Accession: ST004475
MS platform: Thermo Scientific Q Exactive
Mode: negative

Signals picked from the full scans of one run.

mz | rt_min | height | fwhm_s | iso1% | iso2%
173.957 | 17.79 | 2.9e5 | 93 | - | -
166.984 | 17.79 | 1.6e5 | 159 | - | -
94.951 | 17.79 | 1.1e5 | 9 | - | -
154.939 | 17.79 | 1.1e5 | 14 | - | -
208.934 | 17.80 | 3.4e5 | 75 | - | -
174.955 | 17.80 | 1.9e5 | 82 | - | -
210.932 | 17.80 | 1.4e5 | 57 | - | -
232.925 | 17.80 | 1.3e5 | 78 | - | -
130.957 | 17.80 | 4.7e4 | 45 | - | -
136.991 | 17.81 | 2.3e5 | 210 | - | -
155.947 | 17.82 | 1.1e5 | 90 | - | -
338.895 | 17.82 | 3.9e4 | 26 | - | -
156.944 | 17.83 | 7.7e4 | 55 | - | -
209.934 | 17.83 | 4.1e4 | 54 | - | -
140.964 | 17.84 | 7.8e4 | 23 | - | -
336.898 | 17.86 | 3.2e5 | 26 | - | -
141.071 | 17.86 | 7.5e4 | 14 | - | -
335.902 | 17.86 | 7.4e4 | 30 | - | -
300.968 | 17.86 | 6.6e4 | 26 | - | -
459.327 | 17.87 | 2.2e5 | 8 | 36 | 7
156.998 | 17.88 | 3.5e5 | 201 | - | -
120.035 | 17.88 | 3.2e5 | 2 | - | -
519.348 | 17.89 | 8.2e4 | 8 | 43 | -
173.030 | 17.89 | 3.2e4 | 39 | - | -
156.005 | 17.90 | 2.2e5 | 199 | - | -
95.010 | 17.90 | 1.1e5 | 10 | - | -
337.898 | 17.90 | 7.2e4 | 28 | - | -
522.322 | 17.90 | 6.2e4 | 8 | 36 | -
94.951 | 17.91 | 1.1e5 | 12 | - | -
233.979 | 17.91 | 4.2e4 | 85 | - | -
157.006 | 17.95 | 1.3e5 | 14 | - | -
196.994 | 17.96 | 1.9e5 | 77 | - | -
418.901 | 17.96 | 3.1e4 | 82 | - | -
357.938 | 17.97 | 3.4e4 | 38 | - | -
96.977 | 18.00 | 3.0e5 | 34 | - | -
94.951 | 18.01 | 1.2e5 | 6 | - | -
140.963 | 18.01 | 6.7e4 | 6 | - | -
379.909 | 18.01 | 4.1e4 | 89 | - | -
205.160 | 18.04 | 7.1e4 | 14 | - | -
200.023 | 18.04 | 3.1e4 | 66 | - | -
96.985 | 18.05 | 7.1e4 | 44 | - | -
141.071 | 18.05 | 6.9e4 | 4 | - | -
196.011 | 18.05 | 5.4e4 | 106 | - | -
402.359 | 18.08 | 8.5e4 | 13 | 28 | -
430.390 | 18.09 | 2.1e5 | 16 | - | -
94.951 | 18.09 | 1.1e5 | 9 | - | -
154.940 | 18.10 | 9.7e4 | 23 | - | -
141.071 | 18.11 | 6.1e4 | 5 | - | -
95.010 | 18.12 | 1.1e5 | 5 | - | -
140.964 | 18.12 | 5.5e4 | 4 | - | -
431.393 | 18.14 | 5.0e4 | 16 | - | -
380.905 | 18.17 | 8.5e4 | 77 | - | -
141.070 | 18.18 | 6.2e4 | 5 | - | -
154.939 | 18.25 | 7.2e4 | 5 | - | -
173.957 | 18.26 | 1.6e5 | 61 | - | -
157.006 | 18.26 | 1.1e5 | 71 | - | -
121.031 | 18.29 | 1.1e5 | 60 | - | -
165.041 | 18.29 | 3.3e4 | 13 | - | -
96.977 | 18.30 | 1.8e5 | 6 | - | -
94.951 | 18.30 | 7.4e4 | 7 | - | -
157.976 | 18.31 | 4.0e4 | 76 | - | -
155.063 | 18.34 | 7.5e4 | 3 | - | -
114.936 | 18.36 | 5.3e4 | 18 | - | -
154.940 | 18.38 | 7.7e4 | 14 | - | -
165.041 | 18.47 | 3.7e4 | 11 | - | -
258.975 | 18.47 | 3.4e4 | 81 | - | -
83.001 | 18.53 | 3.9e4 | 13 | - | -
95.010 | 18.56 | 8.0e4 | 8 | - | -
155.064 | 18.56 | 7.5e4 | 8 | - | -
257.925 | 18.58 | 3.8e4 | 102 | - | -
95.011 | 18.60 | 6.6e4 | 4 | - | -
155.064 | 18.60 | 6.3e4 | 8 | - | -
141.071 | 18.60 | 4.5e4 | 4 | - | -
248.973 | 18.62 | 3.6e4 | 54 | - | -
94.951 | 18.63 | 8.2e4 | 16 | - | -
95.010 | 18.66 | 7.7e4 | 29 | - | -
155.063 | 18.66 | 6.9e4 | 30 | - | -
301.932 | 18.68 | 5.3e4 | 86 | - | -
302.928 | 18.72 | 9.3e4 | 96 | - | -
165.041 | 18.80 | 3.8e4 | 20 | - | -
165.040 | 18.94 | 3.2e4 | 6 | - | -
94.951 | 18.96 | 6.7e4 | 4 | - | -
83.001 | 18.96 | 4.3e4 | 26 | - | -
83.049 | 19.00 | 4.4e4 | 36 | - | -
94.951 | 19.01 | 4.8e4 | 3 | - | -
141.070 | 19.02 | 6.0e4 | 24 | - | -
154.940 | 19.04 | 5.8e4 | 18 | - | -
94.951 | 19.06 | 6.3e4 | 30 | - | -
140.963 | 19.07 | 6.1e4 | 12 | - | -
154.939 | 19.07 | 4.9e4 | 6 | - | -
165.041 | 19.08 | 3.4e4 | 14 | - | -
95.010 | 19.13 | 6.1e4 | 15 | - | -
155.064 | 19.13 | 5.5e4 | 33 | - | -
154.940 | 19.33 | 5.0e4 | 13 | - | -
94.951 | 19.34 | 5.6e4 | 38 | - | -
140.963 | 19.36 | 7.2e4 | 30 | - | -
83.001 | 19.36 | 4.5e4 | 37 | - | -
165.041 | 19.45 | 3.3e4 | 25 | - | -
121.031 | 19.48 | 8.2e4 | 7 | - | -
141.070 | 19.50 | 6.7e4 | 11 | - | -
83.049 | 19.63 | 4.6e4 | 34 | - | -
83.001 | 19.74 | 4.2e4 | 24 | - | -
165.041 | 19.77 | 3.2e4 | 8 | - | -
173.957 | 19.79 | 6.3e4 | 5 | - | -
83.001 | 19.82 | 3.7e4 | 4 | - | -
154.941 | 19.82 | 3.5e4 | 4 | - | -
94.951 | 19.82 | 3.2e4 | 4 | - | -
141.071 | 19.83 | 7.9e4 | 8 | - | -
83.049 | 19.83 | 4.2e4 | 11 | - | -
155.064 | 19.83 | 3.7e4 | 11 | - | -
140.964 | 19.85 | 7.8e4 | 7 | - | -
95.010 | 19.89 | 3.7e4 | 11 | - | -
